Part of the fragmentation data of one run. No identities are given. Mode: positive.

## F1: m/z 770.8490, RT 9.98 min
above 33% of base peak: m/z 226.9517
8-33%: m/z 158.9621,294.9398,362.9182
below 8%: m/z 110.0741,430.9138,636.4263

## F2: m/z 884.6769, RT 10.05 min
above 33% of base peak: m/z 226.9494,884.6751
8-33%: m/z 158.9589,200.9543,270.9798,336.8387,336.9149,342.8560,404.9178,553.4654,613.2512
below 8%: m/z 216.9251,243.9374,406.9316,406.9645,545.2583,616.2480,616.8448

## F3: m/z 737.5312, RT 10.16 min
above 33% of base peak: m/z 226.9527,669.5447,670.5472
8-33%: m/z 158.9601,260.9400,603.4650,603.5144,667.5879,669.4874,671.5229,671.5549
below 8%: m/z 107.9754,135.0004,223.1337,333.2639,362.9060,671.4702,734.6422

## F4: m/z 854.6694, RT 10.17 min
above 33% of base peak: m/z 854.6716
8-33%: m/z 158.9658,200.9538,216.9251,226.9541,362.9234,378.9180
below 8%: m/z 158.9471,185.0599,233.1209,243.9094,244.9838,310.9261,380.9827,514.8864,581.5069,674.6161,716.6141

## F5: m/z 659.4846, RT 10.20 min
above 33% of base peak: m/z 591.4919,592.5028
8-33%: m/z 657.5095
below 8%: m/z 153.0537,158.9622,209.1240,216.9242,223.0786,247.0968,247.2089,329.2400,436.2998,575.4814,590.5154,591.3876,592.4073,593.5098,656.4817

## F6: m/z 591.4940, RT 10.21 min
above 33% of base peak: m/z 589.5142,591.4869
8-33%: m/z 589.4118
below 8%: m/z 98.0402,139.0350,154.1294,158.9641,209.1130,213.0071,216.9277,218.9288,236.9853,588.4779

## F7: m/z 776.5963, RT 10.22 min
above 33% of base peak: m/z 708.6091,709.6243
8-33%: m/z 200.9504,226.9512,420.2701,710.5958
below 8%: m/z 158.9597,216.9252,251.1770,337.1594,420.1988,421.2327,434.2938,671.5302,708.4082,708.4393,708.4833,774.6003

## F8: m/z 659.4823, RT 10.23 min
above 33% of base peak: m/z 591.4940,592.4983
8-33%: m/z 153.0506,158.9632,237.1008,279.1685,301.2119,405.3312,591.3751,593.5107,657.4882,657.5461,659.4898
below 8%: m/z 134.0102,223.0953,226.9456,593.4662,626.4947

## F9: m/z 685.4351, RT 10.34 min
above 33% of base peak: m/z 617.5148,685.4308
8-33%: m/z 142.9358,158.9644,226.9489,549.5155,617.4172,618.5145,620.4386,683.5599
below 8%: m/z 216.9334,264.2730,357.0666,615.2533,617.2816,619.5190,682.4912,683.5094

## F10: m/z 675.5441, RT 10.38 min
above 33% of base peak: m/z 200.9515
8-33%: m/z 153.0544,223.1369,226.9563,270.9744,295.1947,605.5231,606.4959,672.5662,673.4908,673.5483,675.5494
below 8%: m/z 158.9666,200.9029,209.1167,237.1095,253.1045,573.4194

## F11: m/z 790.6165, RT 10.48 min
above 33% of base peak: m/z 226.9498,722.6312,723.6241
8-33%: m/z 135.0031,420.2747,434.2901,722.5381,723.5070,724.6186
below 8%: m/z 175.0289,216.9211,218.9209,362.9294,380.9464,463.2080,675.5208,723.5598,787.6323

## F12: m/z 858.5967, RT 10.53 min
above 33% of base peak: m/z 226.9482,722.6302
8-33%: m/z 158.9595,270.9780,378.9207,447.9052,722.5265,723.5834,723.6343,855.6036
below 8%: m/z 200.9463,216.9063,227.9567,243.9403,362.9294,430.9151,854.6769,856.7058

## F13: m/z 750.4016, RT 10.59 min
above 33% of base peak: m/z 709.3816,710.3820,711.3782
8-33%: m/z 226.9546,712.3856
below 8%: m/z 158.9627,270.9829,545.2570,617.5121,679.5974,713.3959,747.6359,750.4052

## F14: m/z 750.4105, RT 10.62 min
above 33% of base peak: m/z 709.3802,710.3856,711.3787
8-33%: m/z 226.9440,709.3139,712.3925
below 8%: m/z 200.9486,270.9833,617.5209,709.2136,711.2646,711.3066,748.6039

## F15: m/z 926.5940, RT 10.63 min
above 33% of base peak: m/z 158.9646,226.9515
8-33%: m/z 362.9244,722.6375,723.6202
below 8%: m/z 243.9416,244.9789,420.2604,722.5682

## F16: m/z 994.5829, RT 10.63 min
above 33% of base peak: m/z 226.9531
8-33%: m/z 158.9634,294.9362,420.2731,722.5756,722.6345
below 8%: m/z 226.9026,362.9041,420.8468,430.9177,723.6021,723.6401

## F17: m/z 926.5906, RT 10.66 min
above 33% of base peak: m/z 158.9647,226.9516
8-33%: m/z 227.9509,243.9369,420.2656,430.9267,722.6119,723.6431
below 8%: m/z 200.9496,274.8844,312.0381,362.9270,421.2864,498.8999,581.8616,583.8758,722.4983,924.7094

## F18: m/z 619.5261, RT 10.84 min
above 33% of base peak: m/z 539.9944,617.5473
8-33%: m/z 125.9873,158.9591,226.9512,250.1297,251.1591,280.8753,329.9604,332.1268,393.9725,415.9589,455.9767,457.9577,477.9924,558.0146,617.4993

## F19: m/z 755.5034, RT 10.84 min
above 33% of base peak: m/z 619.5242,620.5259
8-33%: m/z 158.9653,621.5307,686.6063
below 8%: m/z 226.9528,619.3782,687.6055,688.6443,692.6268,711.3806,753.6382

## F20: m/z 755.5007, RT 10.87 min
above 33% of base peak: m/z 619.5237
8-33%: m/z 620.4052,620.5227,621.5242,686.5974,687.6063
below 8%: m/z 95.9883,134.9986,619.4164,620.4490,687.5170,692.6154

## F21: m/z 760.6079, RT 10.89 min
above 33% of base peak: m/z 692.6138,693.6208
8-33%: m/z 216.9241,226.9517,692.5021,693.5360,694.6326
below 8%: m/z 158.9610,200.9477,352.8630,621.5159,689.6161,714.5844,757.6260,758.6312

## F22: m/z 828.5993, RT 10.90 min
above 33% of base peak: m/z 692.6159,693.6119
8-33%: m/z 216.9254,226.9478,264.2680,362.9235,692.4800,693.5358,694.6083,828.6069
below 8%: m/z 160.0436,270.9692,284.9941,336.9289,687.5992,694.5557,695.6337,826.6760

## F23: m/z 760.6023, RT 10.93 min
above 33% of base peak: m/z 692.6211,693.6208
8-33%: m/z 158.9612,216.9234,226.9516,694.6266,757.5867
below 8%: m/z 209.0780,237.1053,284.9148,285.9992,293.2112,352.9077,362.9024,625.5178,692.4888,694.5746,757.6292

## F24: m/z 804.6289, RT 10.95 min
above 33% of base peak: m/z 226.9519,736.6365,737.6436
8-33%: m/z 158.9654,434.2851,435.2907,736.5222,738.6252
below 8%: m/z 164.9244,176.0632,200.9567,216.9262,294.9424,332.9651,671.5175,737.5012,801.5630,802.6755

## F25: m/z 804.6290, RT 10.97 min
above 33% of base peak: m/z 226.9495,736.6456,737.6420
8-33%: m/z 158.9634,200.9522,227.9564,362.9310,434.2916,435.2906,738.6547
below 8%: m/z 294.9427,434.2279,736.4356,736.5085,737.4700,737.5421,739.6694,801.6039

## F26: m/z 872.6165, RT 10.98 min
above 33% of base peak: m/z 226.9495,736.6374,737.6474
8-33%: m/z 158.9654,294.9404,362.9349,738.6464,869.7026
below 8%: m/z 348.0769,430.9159,434.2873,435.3015,533.2471,577.9308,736.4993,739.6210,868.6611,869.5916

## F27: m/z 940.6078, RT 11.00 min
above 33% of base peak: m/z 158.9647,226.9532
8-33%: m/z 227.9605,270.9775,294.9339,336.9532,362.9203,434.2854,669.2271,736.6157
below 8%: m/z 302.2234,430.9117,736.5510,737.6567,868.6747,868.7149,869.6964,870.6846

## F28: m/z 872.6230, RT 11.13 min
above 33% of base peak: m/z 226.9553,736.6470,737.6428
8-33%: m/z 158.9406,158.9626,162.0662,226.9071,270.9752,362.8768,362.9139,430.8928,434.2734,736.5567,869.7054
below 8%: m/z 135.0022,737.4290,737.5385,868.6678

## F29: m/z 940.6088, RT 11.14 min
above 33% of base peak: m/z 158.9662,226.9508
8-33%: m/z 158.9346,226.8970,294.9288,362.9235,430.9209,498.9104,736.6402,737.6039,737.6407
below 8%: m/z 176.0639,243.9442,270.9662,301.1426,634.5791,732.9694,735.5545

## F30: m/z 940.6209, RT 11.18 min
above 33% of base peak: m/z 158.9633,226.9514
8-33%: m/z 270.9767,362.9325,430.9204,736.6556
below 8%: m/z 200.9643,227.9529,265.9741,277.1403,294.9396,420.2392,434.2858,467.9904,583.3312,702.5874,737.6541,869.7290

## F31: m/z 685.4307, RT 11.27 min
above 33% of base peak: m/z 685.4323
8-33%: m/z 142.9420,158.9566,226.9479,547.2729,619.5285
below 8%: m/z 279.2947,300.2891,479.0352,549.2579,619.4733,620.5009,682.5880,683.5950

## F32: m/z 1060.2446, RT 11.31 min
above 33% of base peak: m/z 226.9517,1060.2460
8-33%: m/z 158.9652,167.0537,225.0424,239.0921,270.9819,299.0528,355.0779,356.0727,357.0628,362.9316,404.9167,424.1425,430.8838,430.9090,447.8914,680.4434

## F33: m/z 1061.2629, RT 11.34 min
above 33% of base peak: m/z 226.9533,1059.2621,1061.2587
8-33%: m/z 239.0971,362.9213,430.9074,498.9014,1059.1162
below 8%: m/z 221.0745,243.9469,300.0665,310.9945,336.9193,355.0703,431.0783,447.9055,608.8787,706.6530

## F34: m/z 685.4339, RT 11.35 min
above 33% of base peak: m/z 685.4312
8-33%: m/z 164.9205,226.9547
below 8%: m/z 158.9627,301.2933,619.5302,620.5134,683.5897,683.6261

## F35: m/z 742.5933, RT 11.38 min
above 33% of base peak: m/z 200.9479,674.6064,675.6197
8-33%: m/z 135.0042,158.9615,226.9547,335.2183,336.9243,404.9715,472.9036,605.5404,673.5769,675.5107,675.5693,676.6118,677.6212,696.5615,739.6143

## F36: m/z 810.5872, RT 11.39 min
above 33% of base peak: m/z 226.9487,674.6050,675.5953
8-33%: m/z 135.0040,200.9532,270.9772,336.9321,674.5087,676.6039
below 8%: m/z 198.0358,209.0819,362.9368,404.9022,636.6001,670.6064,673.5695,675.4229,677.5929

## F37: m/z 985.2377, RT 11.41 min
above 33% of base peak: m/z 226.9532,985.2358
8-33%: m/z 158.9645,167.0549,225.0436,239.0924,299.0672,300.0597,355.0663,357.0739,359.0315,429.0789,431.0835,504.1038
below 8%: m/z 169.0450,299.0275,360.0224,430.0688

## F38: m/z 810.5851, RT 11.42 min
above 33% of base peak: m/z 674.6056,675.6079
8-33%: m/z 200.9570,226.9533,265.9619,671.6037,674.5248,676.6074
below 8%: m/z 132.9699,158.9671,216.9530,226.9229,270.9748,336.9163,405.9949,472.9405,670.6187,677.6261

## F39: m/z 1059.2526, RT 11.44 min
above 33% of base peak: m/z 226.9520,1059.2542
8-33%: m/z 225.0382,239.0905,240.0977,299.0547,355.0653,356.0627,498.8996,988.2305
below 8%: m/z 167.0504,167.0726,243.9397,270.9856,359.0186,429.0890,503.1081,989.2339

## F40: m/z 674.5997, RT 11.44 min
above 33% of base peak: m/z 200.9507,674.6044
8-33%: m/z 158.9631,226.9506,336.9313,605.5507,671.6090,672.5413,672.5735
below 8%: m/z 135.0049,200.9151,268.9413,336.8938,370.1009,606.5453

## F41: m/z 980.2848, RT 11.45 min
above 33% of base peak: m/z 158.9628,226.9527,239.0929,299.0592
8-33%: m/z 167.0534,225.0440,226.0448,294.9448,300.0603,355.0661,356.0657,359.0251,362.9265,415.0373,429.0875,430.0905,431.0911,706.6190

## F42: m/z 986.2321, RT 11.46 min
above 33% of base peak: m/z 986.2351
8-33%: m/z 158.9632,226.9486,239.0914,299.0586
below 8%: m/z 167.0557,225.0443,240.0893,241.0886,242.0920,301.0598,355.0695,356.0655,357.0596,359.0298,429.0500,430.0764,431.0818

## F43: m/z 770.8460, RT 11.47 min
above 33% of base peak: m/z 226.9511
8-33%: m/z 158.9605,362.9197,706.6354
below 8%: m/z 227.9553,294.9392,430.9007

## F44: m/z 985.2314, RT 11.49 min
above 33% of base peak: m/z 985.2340
8-33%: m/z 226.9505,299.0603,356.0631
below 8%: m/z 167.0538,221.0832,225.0401,239.0936,300.0605,301.0614,355.0632,357.0611,359.0219,360.0341,361.0203,415.0432,429.0780,431.0788

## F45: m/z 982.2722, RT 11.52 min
above 33% of base peak: m/z 167.0574,225.0427,226.9521,239.0935,299.0611,355.0671,359.0302,429.0874
8-33%: m/z 158.9651,300.0596,301.0586,356.0719,357.0679,360.0287,373.0763,415.0305,416.0314,503.1089

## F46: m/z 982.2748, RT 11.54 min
above 33% of base peak: m/z 225.0440,226.9518,239.0942,299.0604,355.0679,359.0230
8-33%: m/z 158.9672,167.0555,221.0877,240.0976,300.0602,301.0587,356.0666,360.0242,415.0403,429.0852,430.0887,503.0991

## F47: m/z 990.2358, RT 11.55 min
above 33% of base peak: m/z 986.2335,987.2322,988.2323
8-33%: m/z 158.9651,226.9528
below 8%: m/z 227.9456,985.2361,986.0593,986.9153

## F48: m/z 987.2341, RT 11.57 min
above 33% of base peak: m/z 226.9494,985.2328,987.2327
8-33%: m/z 158.9630
below 8%: m/z 239.0926,299.0604,301.0650,984.9821,985.0314

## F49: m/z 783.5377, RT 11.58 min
above 33% of base peak: m/z 647.5547,648.5538
8-33%: m/z 158.9511,158.9675,226.9496,243.9356,362.9290,644.6001,645.6138
below 8%: m/z 204.0070,311.9420,430.9237,649.5494,781.6043

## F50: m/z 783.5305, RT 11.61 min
above 33% of base peak: m/z 647.5547,648.5641
8-33%: m/z 158.9668,649.5578
below 8%: m/z 226.9454,644.5798,644.6106,645.5642,647.4001,648.4506

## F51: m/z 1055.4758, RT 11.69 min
above 33% of base peak: m/z 226.9505
8-33%: m/z 225.0367,226.9083,294.9355,299.0650,362.9219
below 8%: m/z 158.9595,167.0561,239.0898,355.0692,358.0874,359.0293,430.0909,430.9188,985.2275,986.2436,987.1715,987.2430

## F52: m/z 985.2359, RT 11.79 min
above 33% of base peak: m/z 226.9527,985.2358
8-33%: m/z 158.9639,167.0548,225.0385,239.0941,240.0934,299.0653,301.0605,355.0668,356.0753,357.0547,359.0065,359.0340,360.0244
below 8%: m/z 300.0603,430.0784,431.1006

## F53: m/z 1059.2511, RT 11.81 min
above 33% of base peak: m/z 226.9516,1059.2528
8-33%: m/z 158.9652,226.8942,239.0977,240.0934,294.9390,295.1030,299.0556,300.0496,355.0558,356.0705,362.8719,362.9250,430.9183,447.8997,988.2473
below 8%: m/z 498.9026

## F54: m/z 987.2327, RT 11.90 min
above 33% of base peak: m/z 158.9638,226.9507,985.2443,987.2351
8-33%: m/z 239.0845,294.9375,647.5577,985.1368
below 8%: m/z 243.9346,301.0704,336.9188,359.0216,362.9145,376.9362,430.8907,432.0898,498.8882,515.8812

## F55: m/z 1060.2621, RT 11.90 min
above 33% of base peak: m/z 226.9490,1060.2582
8-33%: m/z 158.9650,226.9196,240.0942,294.9326,299.0528,356.0781,362.9215,430.9184
below 8%: m/z 227.9582,243.9434,273.0984,379.9455,437.1794,447.9074,515.8816,651.8737

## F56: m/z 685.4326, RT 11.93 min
above 33% of base peak: m/z 685.4290
8-33%: m/z 142.9371,226.9543,319.1916,547.2648
below 8%: m/z 158.9638,243.9415,280.9886,546.2544,547.1365,619.5202,683.5755

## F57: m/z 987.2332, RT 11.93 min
above 33% of base peak: m/z 226.9490,985.2424,987.2302
8-33%: m/z 158.9644,294.9380,362.9167,430.9093,985.0721
below 8%: m/z 200.9563,227.9584,240.0982,270.9694,360.0181,361.0146,432.0869,447.8752,498.8899,510.9740

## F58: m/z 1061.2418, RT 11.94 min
above 33% of base peak: m/z 226.9507,1059.2531
8-33%: m/z 158.9666,227.9601,239.0978,294.9402,362.9312,430.9195,431.9311,438.1849,447.9106,448.9117,515.8889,1059.1270
below 8%: m/z 315.0075,357.0574,498.8980,720.6598

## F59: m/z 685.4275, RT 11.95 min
above 33% of base peak: m/z 685.4314
8-33%: m/z 158.9649,164.9118,226.9549,319.1915
below 8%: m/z 135.0010,296.9389,461.0256,547.2781,548.2263,616.1194

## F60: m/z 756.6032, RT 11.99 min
above 33% of base peak: m/z 688.6145,689.6266
8-33%: m/z 158.9647,200.9530,226.9572,348.9837,689.5284,690.5438,690.6262,691.6443
below 8%: m/z 122.9824,167.0599,376.9876,405.0131,436.9396,690.4832,691.5781,710.5947

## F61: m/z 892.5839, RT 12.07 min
above 33% of base peak: m/z 158.9622,226.9503
8-33%: m/z 200.9478,227.9581,270.9779,352.8921,362.9196,430.9179,498.8966,688.6224,689.6352
below 8%: m/z 243.9390,336.8911,396.9271,416.9843,420.8785,493.1044,540.8808

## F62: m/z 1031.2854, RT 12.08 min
above 33% of base peak: m/z 226.9512
8-33%: m/z 158.9588,294.9305,362.9285
below 8%: m/z 228.9467,336.9222,379.8987,404.8884,420.8692,422.8849,430.9124,498.8553,498.8885,688.6257

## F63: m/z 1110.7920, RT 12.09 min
above 33% of base peak: m/z 226.9512,362.9185,430.9157,498.8986
8-33%: m/z 158.9672,294.9396,431.9062,566.8838,702.8701
below 8%: m/z 200.9543,243.9248,336.9165,437.1584,566.7997,567.8885,616.2551,634.8692,770.8514

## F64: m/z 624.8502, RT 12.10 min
above 33% of base peak: m/z 216.9209,226.9464,622.0254
8-33%: m/z 158.9674,200.9525,415.9642,455.9745,540.0103,558.0256,621.9349,623.0199
below 8%: m/z 134.9978,218.9192,268.9823,270.9768,354.9804,478.0071,622.9434

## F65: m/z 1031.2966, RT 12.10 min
above 33% of base peak: m/z 226.9495
8-33%: m/z 158.9578,200.9539,227.9602,228.9534,336.9195,352.9014,354.8916,362.9248,420.8900,422.8873,430.9084,498.8999,688.6234
below 8%: m/z 216.9287,294.9343,365.1440,556.8641

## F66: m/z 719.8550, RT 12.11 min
above 33% of base peak: m/z 226.9531
8-33%: m/z 107.9682,158.9633,227.9592,243.9396,349.2011,362.9301,378.9043,379.9088,717.6272
below 8%: m/z 134.9930,158.9378,174.9546,175.9601,244.9734,310.9290,311.9028,716.6033

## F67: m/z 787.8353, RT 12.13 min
above 33% of base peak: m/z 226.9529
8-33%: m/z 158.9653,200.9535,243.9394,294.9386,362.9286,720.6489,721.6245
below 8%: m/z 175.9593,184.0717,218.9214,244.9837,310.9225,312.9590,379.9203,430.9251,587.5333,720.6006

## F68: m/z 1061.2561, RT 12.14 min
above 33% of base peak: m/z 226.9525,1059.2528,1061.2620
8-33%: m/z 158.9633,243.9423,336.9203,430.9145,447.9090,515.8912,651.8509
below 8%: m/z 200.9412,226.9046,362.9075,362.9318,379.9067,514.8771,583.8717,584.8958

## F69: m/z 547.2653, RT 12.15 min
above 33% of base peak: m/z 142.9352,545.2506
8-33%: m/z 427.3194,547.2692
below 8%: m/z 107.9576,144.9341,156.9425,175.9568,481.2424

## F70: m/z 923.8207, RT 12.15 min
above 33% of base peak: m/z 226.9507
8-33%: m/z 158.9647,174.9518,200.9522,243.9373,294.9440,310.9297,311.9237,336.9301,362.9151,378.9124,379.9019,430.9103,446.9144,447.8965,514.8854
below 8%: m/z 270.9808,448.8992

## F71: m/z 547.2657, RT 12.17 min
above 33% of base peak: m/z 142.9375,545.2440
8-33%: m/z 144.9369,427.3105
below 8%: m/z 160.9509,428.3275,445.3269

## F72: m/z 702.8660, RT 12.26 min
above 33% of base peak: m/z 226.9515
8-33%: m/z 158.9633,362.9258
below 8%: m/z 184.0730,227.9552,430.9110

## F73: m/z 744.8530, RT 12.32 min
above 33% of base peak: m/z 200.9520
8-33%: m/z 226.9258,226.9523,336.9263,404.9092
below 8%: m/z 184.0773,201.9541,226.8955,282.8884,336.8578,472.9029,542.4745

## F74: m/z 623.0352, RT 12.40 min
above 33% of base peak: m/z 477.9897,540.0068,623.0330
8-33%: m/z 289.9384,331.9552,351.9610,393.9729,413.9760,415.9750,455.9893,475.9964,541.0059,558.0121,559.0272
below 8%: m/z 269.9318,290.9338,329.9534,373.9708

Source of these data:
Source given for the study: animalia
Mass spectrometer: maXis
Preparation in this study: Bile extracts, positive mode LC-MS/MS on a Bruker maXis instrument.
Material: bile
Method: positive mode LC-MS/MS, maXis
Title: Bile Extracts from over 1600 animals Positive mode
